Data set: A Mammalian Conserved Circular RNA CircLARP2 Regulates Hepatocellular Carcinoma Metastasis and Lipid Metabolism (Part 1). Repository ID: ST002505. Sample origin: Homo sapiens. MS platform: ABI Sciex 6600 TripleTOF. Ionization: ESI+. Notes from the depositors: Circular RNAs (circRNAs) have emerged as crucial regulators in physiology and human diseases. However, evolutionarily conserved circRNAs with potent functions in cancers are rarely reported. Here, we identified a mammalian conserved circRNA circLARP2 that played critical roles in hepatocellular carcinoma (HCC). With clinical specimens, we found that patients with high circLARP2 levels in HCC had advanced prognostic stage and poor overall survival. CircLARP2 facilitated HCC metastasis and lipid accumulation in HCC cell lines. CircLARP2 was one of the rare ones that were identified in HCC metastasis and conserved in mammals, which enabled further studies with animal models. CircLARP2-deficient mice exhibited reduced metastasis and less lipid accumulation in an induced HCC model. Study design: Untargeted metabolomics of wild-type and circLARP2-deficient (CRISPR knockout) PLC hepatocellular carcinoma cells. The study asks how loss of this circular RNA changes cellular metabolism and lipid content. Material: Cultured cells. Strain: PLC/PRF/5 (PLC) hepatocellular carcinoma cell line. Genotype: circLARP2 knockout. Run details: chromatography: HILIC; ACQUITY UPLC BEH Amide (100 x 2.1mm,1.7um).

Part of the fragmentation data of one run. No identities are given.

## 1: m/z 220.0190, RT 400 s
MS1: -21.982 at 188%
62.9809 [100]
86.0546 [33]
103.9985 [33]
104.9839 [33]

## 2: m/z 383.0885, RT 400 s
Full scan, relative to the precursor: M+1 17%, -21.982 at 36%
40.9573 [25]
70.0625 [25]
161.9930 [25]
183.9907 [25]
184.0116 [25]
191.9879 [75]
192.0035 [75]
202.0444 [25]
203.0503 [25]
207.9858 [75]
214.0092 [100]
235.9872 [50]
253.9958 [25]
320.1154 [25]
323.1320 [25]
338.1013 [50]
365.0240 [25]
366.0045 [25]

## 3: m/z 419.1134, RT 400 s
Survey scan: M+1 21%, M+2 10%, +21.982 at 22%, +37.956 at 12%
81.0445 [7]
122.0688 [100]
126.0363 [39]
144.0511 [11]
149.0300 [4]
156.0744 [4]
209.0389 [4]
241.9959 [7]
244.0003 [4]
298.0331 [14]
298.0695 [4]
298.9994 [4]
362.0286 [4]

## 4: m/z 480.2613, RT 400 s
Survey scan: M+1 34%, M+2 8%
72.0787 [50]
72.0858 [25]
127.0812 [25]
129.0962 [25]
129.1329 [25]
155.1226 [75]
171.0663 [25]
186.0090 [25]
203.1484 [25]
212.0955 [25]
217.0562 [25]
230.1202 [25]
244.1386 [25]
250.1517 [75]
250.1650 [50]
270.1661 [25]
279.1270 [25]
298.1932 [50]
303.2129 [25]
304.1900 [100]
304.2145 [25]
304.2194 [25]
313.1890 [25]
315.0544 [25]
317.1830 [50]
321.2301 [50]
323.1218 [50]
389.2095 [50]
393.1729 [50]
402.2863 [50]
419.2338 [75]
419.2539 [50]
436.2521 [75]
436.2697 [50]
463.2155 [50]
463.2488 [100]

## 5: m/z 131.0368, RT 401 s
40.0255 [50]
41.0382 [25]
42.0399 [25]
56.0448 [25]
57.0518 [75]
84.0407 [50]
85.0343 [25]
85.0485 [100]

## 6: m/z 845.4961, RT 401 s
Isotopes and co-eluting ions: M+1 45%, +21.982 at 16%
717.3680 [2]
717.4396 [2]
842.8659 [2]
845.5075 [100]

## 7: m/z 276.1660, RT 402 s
60.0548 [100]
70.0636 [100]
72.0786 [50]
74.0630 [100]
86.0297 [50]
97.0411 [50]
99.0488 [50]
112.0830 [50]
115.0932 [50]
116.0631 [50]
141.0629 [50]
158.1015 [100]
175.1149 [50]
175.1373 [50]
230.1413 [50]

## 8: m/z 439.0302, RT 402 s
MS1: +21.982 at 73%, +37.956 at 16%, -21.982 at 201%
156.0708 [6]
200.0001 [6]
209.0977 [6]
220.0079 [6]
223.9923 [12]
242.0002 [100]
323.9911 [12]
323.9987 [24]
324.0291 [6]
341.1232 [12]
341.1647 [6]
396.0786 [6]
396.0953 [6]

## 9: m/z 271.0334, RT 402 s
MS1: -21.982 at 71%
70.0648 [100]
128.0875 [100]

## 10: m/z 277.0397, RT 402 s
56.0490 [25]
60.0461 [75]
84.0459 [75]
102.0516 [100]
130.0447 [75]
130.0495 [100]
132.0071 [25]
148.0503 [50]
148.0640 [25]
162.0144 [50]
187.0415 [25]

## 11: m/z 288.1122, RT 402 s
110.0645 [67]
110.0733 [67]
156.0779 [100]
175.1169 [33]

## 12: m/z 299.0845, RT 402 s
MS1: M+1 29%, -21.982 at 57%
110.0704 [100]
124.0313 [100]
152.0211 [100]
156.0708 [100]
170.0404 [100]
240.1196 [100]
281.0719 [100]

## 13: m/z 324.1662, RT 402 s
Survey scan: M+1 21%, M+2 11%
84.0472 [25]
102.0530 [50]
110.0704 [100]
130.0463 [25]
131.0530 [25]
148.0486 [25]
156.0779 [25]

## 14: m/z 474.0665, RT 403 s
74.0606 [25]
129.0914 [50]
129.1057 [75]
184.0726 [25]
230.1478 [25]
241.9937 [25]
260.2076 [25]
299.0017 [100]
299.0163 [100]
323.1546 [50]
341.1830 [50]
358.1194 [25]
377.1971 [25]
429.1461 [25]

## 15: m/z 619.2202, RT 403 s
181.0934 [14]
229.0874 [14]
416.2152 [29]
416.2296 [14]
601.2953 [14]
617.3307 [14]
619.2141 [100]

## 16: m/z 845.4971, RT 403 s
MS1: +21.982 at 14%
717.3834 [100]
717.4210 [100]
842.8091 [100]

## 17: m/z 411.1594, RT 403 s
110.0675 [25]
146.9734 [25]
146.9870 [50]
148.0674 [25]
148.9888 [25]
158.0962 [25]
167.0885 [25]
175.1094 [25]
191.9937 [25]
199.1069 [25]
202.0024 [25]
213.9968 [75]
214.0132 [100]
220.0184 [50]
226.0518 [25]
226.0751 [75]
227.0798 [25]
228.0570 [25]
228.0782 [50]
235.1180 [25]
237.0959 [25]
241.9871 [50]
242.0024 [75]
252.1448 [25]
256.0513 [25]
295.9842 [25]
351.1492 [25]
393.0139 [25]
394.1625 [25]

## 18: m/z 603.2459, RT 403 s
70.0613 [9]
104.1103 [3]
195.0746 [3]
213.1281 [3]
456.0153 [3]
457.1744 [3]
457.2195 [3]
466.2174 [3]
504.1552 [3]
504.1741 [3]
554.2038 [3]
585.2738 [3]
601.3608 [3]
603.2438 [100]

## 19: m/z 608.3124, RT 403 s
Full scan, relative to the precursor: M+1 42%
167.1012 [6]
172.1081 [3]
178.0654 [3]
195.0864 [3]
229.0938 [3]
316.1827 [3]
342.1440 [3]
365.1474 [3]
445.2617 [3]
460.9891 [3]
461.0193 [3]
461.0374 [3]
480.1959 [3]
563.2417 [3]
563.2584 [3]
590.2921 [6]
590.3194 [6]
590.3296 [3]
591.2894 [9]
591.3031 [3]
603.2231 [3]
608.3107 [100]

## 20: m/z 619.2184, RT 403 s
191.1068 [11]
405.1209 [11]
416.2238 [11]
499.1979 [11]
608.3107 [11]
619.2245 [100]

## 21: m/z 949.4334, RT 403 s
789.3339 [100]
946.4684 [100]

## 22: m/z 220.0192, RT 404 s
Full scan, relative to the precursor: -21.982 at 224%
149.0918 [100]

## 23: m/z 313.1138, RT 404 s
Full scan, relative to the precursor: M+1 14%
95.0580 [8]
110.0719 [100]
134.0704 [8]
152.0784 [75]
156.0761 [8]
158.0786 [8]
180.0719 [16]
180.0888 [16]
209.0511 [8]

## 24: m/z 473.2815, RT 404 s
417.2279 [50]
438.2502 [50]
473.2833 [100]

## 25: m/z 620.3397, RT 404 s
70.0625 [33]
104.0544 [100]
201.1027 [100]
326.1525 [33]
326.1677 [33]
344.6779 [33]
451.1611 [33]
511.6227 [33]
544.3207 [67]
576.3165 [33]
576.3469 [33]
602.1331 [33]

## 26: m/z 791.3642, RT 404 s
439.0861 [5]
623.2525 [5]
791.3566 [100]

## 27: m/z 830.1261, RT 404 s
70.0625 [6]
207.0687 [6]
360.1220 [6]
435.1756 [17]
435.1902 [6]
461.0706 [6]
461.0858 [6]
483.0609 [37]
483.0825 [40]
692.4102 [6]
791.3408 [6]
791.3804 [6]
830.1251 [100]

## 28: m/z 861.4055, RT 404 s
753.3802 [4]
829.7162 [4]
830.0806 [4]
858.7327 [4]
861.4073 [100]

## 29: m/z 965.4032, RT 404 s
861.3826 [6]
951.5204 [6]
962.4228 [12]
965.3939 [100]

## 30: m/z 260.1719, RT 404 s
46.0672 [67]
70.0625 [100]
70.0695 [67]
71.0516 [67]
81.0318 [67]
84.0833 [33]
86.0950 [100]
98.9846 [100]
99.0447 [33]
104.1117 [100]
106.0983 [33]
106.1085 [33]
109.0188 [33]
115.0873 [67]
124.9941 [33]
127.0052 [33]
172.1082 [33]
198.0851 [33]
215.1166 [33]

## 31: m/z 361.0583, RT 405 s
70.0601 [4]
72.0775 [4]
86.0950 [4]
100.0486 [4]
107.0456 [4]
115.0873 [13]
116.0541 [9]
130.0511 [4]
134.0574 [4]
136.0644 [4]
158.0910 [4]
169.9965 [4]
180.0530 [4]
187.1126 [4]
214.0092 [100]
215.1042 [4]
229.0938 [4]
254.1100 [4]
269.1208 [4]
284.0009 [4]
315.1167 [4]
315.1441 [4]
325.1660 [4]
344.0233 [4]
344.1068 [4]

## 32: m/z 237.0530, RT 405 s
116.0147 [100]
134.0183 [50]

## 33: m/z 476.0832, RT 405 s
86.0884 [50]
129.0993 [100]
133.0926 [100]
199.9902 [50]
299.0187 [50]
326.1219 [50]
329.0468 [100]
459.2529 [50]
476.0815 [50]

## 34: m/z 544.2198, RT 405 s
70.0660 [20]
367.0994 [20]
427.1485 [20]
473.1762 [20]
544.2255 [100]

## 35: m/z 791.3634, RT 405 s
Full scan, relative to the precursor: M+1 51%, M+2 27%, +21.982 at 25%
623.2839 [4]
788.8996 [4]
791.3565 [100]

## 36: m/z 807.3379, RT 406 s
702.3328 [18]
702.6718 [9]
791.3644 [18]
807.3474 [100]

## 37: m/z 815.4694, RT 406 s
409.1244 [100]
527.2737 [100]
710.0366 [100]
748.3820 [100]
750.3823 [100]

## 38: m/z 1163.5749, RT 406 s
815.4450 [100]
1159.9142 [100]

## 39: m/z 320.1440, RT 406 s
84.0485 [100]
98.0668 [100]

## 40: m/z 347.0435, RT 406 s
70.0624 [33]
192.0677 [33]
199.9882 [67]
200.0339 [67]
214.0091 [100]
